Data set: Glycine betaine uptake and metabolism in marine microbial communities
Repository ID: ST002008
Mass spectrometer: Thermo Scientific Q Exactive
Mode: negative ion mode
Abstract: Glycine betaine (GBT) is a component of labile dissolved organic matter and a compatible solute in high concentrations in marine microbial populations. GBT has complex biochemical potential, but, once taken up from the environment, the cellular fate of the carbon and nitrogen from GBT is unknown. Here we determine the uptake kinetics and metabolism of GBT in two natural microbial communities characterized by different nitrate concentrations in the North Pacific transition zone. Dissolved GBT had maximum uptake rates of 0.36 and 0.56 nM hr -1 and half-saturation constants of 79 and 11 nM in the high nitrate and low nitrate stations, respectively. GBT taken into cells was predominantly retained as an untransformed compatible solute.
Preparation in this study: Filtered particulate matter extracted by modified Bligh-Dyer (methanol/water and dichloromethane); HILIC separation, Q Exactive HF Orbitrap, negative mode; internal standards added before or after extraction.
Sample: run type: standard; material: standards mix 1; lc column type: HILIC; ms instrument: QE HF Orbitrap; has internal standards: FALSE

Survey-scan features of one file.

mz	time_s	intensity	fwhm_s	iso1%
346.8723	534	2.5e5	23	-
264.1093	534	1.9e5	11	-
98.9657	534	1.5e5	11	-
284.2680	534	1.3e5	26	-
102.0550	535	4.1e5	24	-
96.9687	535	3.2e5	12	-
132.8669	535	3.0e5	14	-
127.8964	535	1.4e5	21	-
143.0705	535	1.1e5	11	-
60.9739	536	2.1e5	14	-
215.0740	536	1.7e5	34	-
87.0076	536	1.3e5	29	-
135.8940	536	1.2e5	12	-
227.2016	536	1.0e5	23	-
210.0592	537	1.3e5	6	-
123.9011	538	6.5e5	22	-
88.0029	538	1.3e5	17	-
60.9741	539	2.0e5	9	-
61.0093	539	1.9e5	15	-
63.9995	539	1.5e5	8	-
80.9157	539	9.6e4	9	-
114.9351	540	3.3e5	5	-
60.9671	541	6.2e5	12	-
61.0033	543	2.8e5	11	-
213.0730	543	1.6e5	25	-
280.9058	543	1.5e5	41	-
89.0232	543	1.3e5	23	-
114.9352	545	4.6e5	31	-
61.0048	545	2.2e5	4	-
61.0269	546	3.3e5	10	-
228.0183	546	2.0e5	21	-
129.0548	547	9.4e4	30	-
125.0346	548	7.4e4	7	-
61.0269	550	3.1e5	25	-
88.0029	550	1.2e5	18	-
60.9737	551	2.1e5	15	-
284.2682	551	1.3e5	7	-
61.0045	552	2.3e5	14	-
129.0911	553	1.2e5	25	-
240.8707	553	1.2e5	11	-
188.9539	553	1.1e5	8	-
61.0099	554	1.9e5	13	-
312.9022	555	1.2e5	21	-
157.0512	556	3.6e5	15	-
99.9247	556	1.7e5	31	-
256.9110	557	1.2e5	13	-
116.0343	557	9.7e4	9	-
227.2015	557	9.7e4	8	-
222.9148	558	2.0e5	34	-
181.9582	558	1.1e5	8	-
134.0351	559	2.9e5	13	-
194.9054	559	1.2e5	8	-
304.9207	559	1.1e5	13	-
136.0507	560	6.7e5	6	-
163.0618	560	6.3e5	6	-
148.0508	560	6.2e5	5	-
82.0399	560	5.7e5	8	-
133.0511	560	5.4e5	7	-
186.0781	560	4.3e5	11	-
95.0240	560	4.1e5	5	-
123.0554	560	4.0e5	9	-
171.0669	560	4.0e5	9	-
110.0350	560	3.9e5	6	-
124.0507	560	3.6e5	6	-
60.9567	560	3.6e5	71	-
175.0618	560	3.3e5	7	-
111.0553	560	3.2e5	8	-
162.0666	560	2.9e5	11	-
189.0775	560	2.7e5	13	-
173.0821	560	1.9e5	15	-
146.0715	560	1.9e5	11	-
80.9156	560	1.3e5	9	-
238.9487	566	1.8e5	35	-
60.9572	567	2.9e5	13	-
194.9054	567	1.2e5	8	-
91.0291	570	6.6e5	5	-
120.0557	570	5.7e5	9	-
105.0447	570	4.9e5	7	-
171.0668	570	4.6e5	9	-
121.0509	570	4.5e5	6	-
133.0510	570	3.5e5	9	-
61.0271	571	3.6e5	68	-
187.0971	571	2.3e5	84	-
96.0080	571	1.2e5	21	-
61.0173	572	3.7e5	7	-
60.9785	572	2.3e5	25	-
138.0187	573	9.9e4	25	-
141.0006	574	7.7e4	8	-
114.9351	575	3.3e5	5	-
315.0968	575	2.8e5	15	-
337.0787	575	1.9e5	7	-
315.0846	576	1.5e5	11	-
275.1042	576	1.2e5	5	-
128.0343	576	1.8e5	12	-
215.0740	577	1.7e5	64	-
355.0763	577	1.4e5	9	-
122.0346	577	1.1e5	7	-
107.0241	578	1.1e5	13	-
339.9046	579	3.3e5	126	-
116.0343	579	1.2e5	7	-
101.0234	579	1.1e5	17	-
87.0077	580	1.7e5	22	-
107.9330	581	1.8e5	27	-
227.2014	581	1.1e5	7	-
181.0694	582	2.5e5	14	-
220.0462	582	2.2e5	12	-
88.0029	582	1.4e5	32	-
129.0911	584	2.0e5	18	-
117.0183	584	1.9e5	16	-
186.0780	584	1.9e5	10	-
144.0559	584	1.4e5	12	-
260.0393	585	1.5e5	12	-
326.0111	585	1.4e5	6	-
145.0511	586	4.6e5	8	-
118.0400	586	3.7e5	15	-
61.0094	586	2.0e5	18	-
147.0668	586	1.7e5	13	-
122.0349	586	1.7e5	19	-
173.0818	586	1.3e5	12	-
149.0460	586	1.2e5	7	-
91.0291	587	6.3e5	7	-
68.0130	587	3.6e5	23	-
82.0399	587	2.5e5	30	-
181.0613	587	1.6e5	12	-
202.0483	588	2.4e5	14	-
228.0164	588	2.2e5	38	-
80.9156	589	1.3e5	25	-
194.9055	589	1.3e5	24	-
243.0446	590	2.0e5	12	-
138.0188	590	9.5e4	7	-
129.0547	590	1.5e5	33	-
123.0554	591	3.0e5	14	-
198.0781	591	1.8e5	8	-
189.0774	591	1.3e5	11	-
214.9336	591	8.2e4	7	-
249.9703	592	1.2e5	55	-
60.9672	593	6.7e5	10	-
61.0035	593	2.7e5	11	-
280.9058	594	2.0e5	11	-
112.9982	594	1.9e5	31	-
61.0091	596	2.2e5	13	-
228.9317	596	1.0e5	10	-
65.0133	598	2.7e5	12	-
81.0446	598	2.5e5	26	-
136.0507	598	2.4e5	12	-
63.9995	598	1.6e5	12	-
331.0002	598	1.1e5	8	-
214.0807	599	1.3e5	63	-
116.0343	599	9.1e4	5	-
222.9148	600	1.8e5	81	-
114.9352	601	3.4e5	13	-
61.0101	601	1.7e5	4	-
267.0817	602	1.8e5	14	-
115.0026	602	1.3e5	9	-
227.0887	602	1.9e5	15	-
213.0729	602	1.6e5	30	-
138.0188	602	1.2e5	6	-
249.0834	602	9.0e4	8	-
157.0863	603	1.3e5	10	-
209.0906	605	3.6e5	14	-
87.0076	606	1.9e5	21	-
76.9688	607	1.1e5	8	-
92.0243	608	3.8e5	6	-
121.0509	608	3.6e5	10	-
157.0512	608	2.8e5	14	-
159.0668	608	2.3e5	10	-
157.0114	609	1.3e5	8	-
284.2682	609	9.5e4	13	-
82.0287	610	4.6e5	6	-
68.0130	610	4.0e5	5	-
134.0350	610	4.0e5	6	-
130.0401	610	3.5e5	9	-
105.0447	610	3.1e5	9	-
136.0507	610	3.0e5	14	-
95.0240	610	2.8e5	5	-
122.0349	610	2.6e5	14	-
111.0553	610	2.3e5	6	-
147.0667	610	2.0e5	13	-
162.0666	610	1.9e5	6	-
110.0348	610	1.6e5	13	-
107.0240	610	1.5e5	10	-
173.0820	610	9.5e4	13	-
60.9737	611	1.7e5	13	-
107.0372	611	1.4e5	7	-
206.9522	612	1.4e5	15	-
120.0557	613	4.5e5	8	-
133.0510	613	3.0e5	18	-
61.9982	613	2.2e5	8	-
417.0655	614	4.0e5	16	-
112.9982	614	1.4e5	8	-
61.0044	615	2.3e5	18	-
101.0233	615	2.1e5	36	-
63.9995	615	2.0e5	35	-
214.9333	615	1.4e5	6	-
60.9668	616	6.1e5	10	-
114.9352	616	3.6e5	9	-
60.9797	616	3.0e5	24	-
117.0183	616	1.4e5	25	-
129.0547	616	1.4e5	14	-
171.1384	616	1.4e5	21	-
226.0542	617	1.8e5	82	-
133.9841	617	1.3e5	7	-
180.9888	617	1.1e5	7	-
834.1359	618	5.4e5	16	-
105.9349	618	2.8e5	56	-
228.0133	618	2.2e5	30	-
189.0775	618	1.7e5	13	-
222.0981	618	1.6e5	10	-
61.0097	618	1.5e5	11	-
173.0821	618	1.3e5	4	-
91.0290	619	4.9e5	6	-
60.8696	619	4.1e5	4	-
257.3723	619	3.3e5	22	-
96.0081	619	1.5e5	16	-
284.2680	619	1.4e5	12	-
78.9177	619	1.2e5	9	-
121.0509	620	3.3e5	4	-
118.0400	620	2.8e5	5	-
280.9057	620	1.7e5	19	-
427.5482	621	1.6e5	21	-
103.9978	622	2.9e5	64	-
88.0029	622	1.3e5	25	-
210.0593	622	1.2e5	34	-
237.1245	623	1.3e5	15	-
61.0359	624	2.6e5	53	-
344.0358	625	3.3e5	22	-
80.9156	625	1.3e5	16	-
835.1369	625	1.1e5	6	-
227.2016	625	9.3e4	7	-
60.9795	626	3.1e5	45	-
175.0620	627	2.7e5	9	-
107.0241	627	2.1e5	9	-
411.5649	627	1.3e5	15	-
112.9981	627	1.2e5	5	-
144.1022	628	2.3e5	12	-
823.1378	628	1.9e5	21	-
199.1701	628	1.3e5	12	-
253.3721	629	2.2e5	7	-
293.1762	629	1.7e5	22	-
100.0393	629	1.2e5	10	-
138.0187	630	1.2e5	25	-
61.0268	631	3.3e5	12	-
60.9670	632	5.7e5	17	-
822.1352	632	5.0e5	20	-
190.9744	632	1.2e5	31	-
254.6980	632	5.4e5	19	32
121.0509	632	3.8e5	9	-
138.0664	632	2.0e5	10	-
213.0731	632	1.6e5	19	-
161.0455	632	1.4e5	16	-
173.0823	632	1.3e5	19	-
190.0731	632	1.2e5	7	-
411.0654	633	3.5e5	16	-
129.0911	633	1.2e5	30	-
180.9887	633	9.5e4	8	-
131.0354	634	4.8e5	6	-
157.0512	634	4.2e5	11	-
130.0401	634	3.7e5	13	-
134.0351	634	3.5e5	15	-
162.0666	634	2.7e5	17	-
90.0086	634	1.8e5	9	-
85.0283	634	1.8e5	36	-
65.0134	636	5.6e5	21	-
421.5488	637	1.9e5	20	-
102.0549	637	1.7e5	20	-
237.1242	637	1.3e5	8	-
61.0050	638	4.6e5	9	-
61.0267	638	3.0e5	24	-
61.9982	638	2.3e5	11	-
68.0130	639	5.7e5	7	-
136.0507	639	5.1e5	7	-
148.0508	639	4.3e5	16	-
133.0510	639	4.2e5	15	-
118.0400	639	4.0e5	11	-
171.0669	639	3.9e5	14	-
123.0554	639	3.9e5	5	-
105.0447	639	3.8e5	17	-
122.0349	639	3.7e5	29	-
111.0553	639	3.5e5	6	-
159.0667	639	3.1e5	16	-
186.0780	639	2.9e5	21	-
149.0460	639	2.8e5	9	-
110.0349	639	2.5e5	12	-
108.0192	639	2.5e5	11	-
177.0775	639	1.9e5	27	-
121.0397	639	1.7e5	17	-
96.0556	639	1.1e5	5	-
120.0557	640	5.4e5	5	-
92.0243	640	5.3e5	8	-
82.0287	640	4.2e5	6	-
124.0506	640	2.1e5	14	-
112.9982	640	1.8e5	36	-
134.0715	640	1.6e5	6	-
134.9809	640	1.5e5	41	-
190.0730	640	1.4e5	8	-
214.9334	640	1.3e5	26	-
198.9556	640	9.2e4	8	-
60.9671	641	4.9e5	18	-
99.0188	641	1.6e5	17	-
226.0542	642	1.6e5	33	-
199.1699	642	1.6e5	11	-
96.0080	642	1.0e5	20	-
272.9247	642	1.0e5	19	-
188.9540	643	2.0e5	26	-
100.0393	643	2.0e5	26	-
122.9665	643	1.5e5	6	-
249.9703	643	1.3e5	14	-
280.9057	644	2.4e5	17	-
88.0029	645	1.3e5	5	-
61.0359	646	2.7e5	33	-
238.9487	646	2.1e5	49	-
405.0970	648	1.6e5	16	-
60.9571	649	2.9e5	19	-
171.1384	650	2.0e5	13	-
237.1245	650	1.5e5	11	-
76.9688	650	1.3e5	24	-
111.0553	651	2.2e5	8	-
162.0665	651	1.6e5	8	-
133.9842	651	1.1e5	14	-
161.0454	651	8.2e4	8	-
114.9352	652	3.3e5	9	-
105.9349	652	2.8e5	43	-
134.0463	652	1.7e5	30	-
118.0499	654	4.3e5	12	-
61.0271	654	3.6e5	26	-
63.9995	654	1.7e5	10	-
162.9593	654	1.5e5	18	-
122.9665	656	1.1e5	7	-
228.0089	657	2.2e5	58	-
249.9703	658	1.1e5	11	-
114.9352	659	3.0e5	6	-
205.1595	660	3.6e5	71	-
344.0357	660	2.5e5	16	-
96.0080	660	1.2e5	6	-
199.1700	660	1.4e5	9	-
194.9054	660	1.1e5	5	-
255.0325	662	5.0e5	14	-
143.0705	662	9.6e4	9	-
61.0171	662	6.2e5	6	-
188.9540	662	1.3e5	8	-
198.9557	662	1.1e5	12	-
331.0002	662	9.3e4	8	-
248.7003	663	2.7e5	16	-
60.9570	663	2.7e5	6	-
85.0284	663	1.8e5	58	-
87.0076	663	1.4e5	14	-
830.0908	664	2.9e5	14	40
198.0782	664	1.7e5	12	-
161.0453	664	1.4e5	9	-
138.0189	664	1.1e5	9	-
414.5411	665	3.9e5	15	45
74.0235	665	1.8e5	20	-
60.8696	666	6.2e5	19	-
114.9350	666	2.9e5	6	-
393.5359	666	2.0e5	15	-
61.0106	666	1.7e5	15	-
101.0233	666	1.4e5	26	-
136.0507	667	5.2e5	7	-
111.0553	667	2.8e5	5	-
186.0781	667	2.8e5	13	-
107.0240	667	2.6e5	11	-
149.0460	667	1.7e5	11	-
138.0664	667	1.6e5	16	-
171.1384	667	1.4e5	49	-
111.0190	667	1.4e5	9	-
121.0509	668	3.3e5	8	-
255.3657	668	1.9e5	6	-
210.0592	669	1.7e5	28	-
131.0354	670	4.8e5	7	-
133.9842	670	1.0e5	11	-
250.0935	671	3.7e5	16	-
89.0233	672	3.6e5	18	-
114.9352	672	2.9e5	11	-
130.0402	673	6.1e5	4	-
159.0668	673	3.7e5	5	-
187.0618	673	1.2e5	8	-
138.0189	673	1.3e5	14	-
213.0730	674	1.7e5	35	-
98.0059	675	5.0e5	10	-
382.5508	675	4.2e5	11	-
60.9671	676	5.9e5	8	-
228.0812	676	4.4e5	11	-
850.1300	677	2.2e5	10	-
435.5458	677	1.7e5	6	-
76.9688	677	1.4e5	9	-
121.0285	678	4.2e5	65	-
424.5616	679	6.1e5	9	29
137.0235	679	2.6e5	19	-
61.0085	679	2.0e5	6	-
383.0522	679	1.4e5	11	-
117.9276	679	1.3e5	28	-
129.0547	679	1.2e5	7	-
93.0334	680	5.6e5	20	-
426.0710	680	2.9e5	14	-
88.0029	680	1.6e5	31	-
130.0612	681	4.7e5	10	-
114.0186	682	1.2e5	10	-
105.0447	682	5.5e5	6	-
131.0354	682	4.9e5	6	-
163.0618	682	4.1e5	5	-
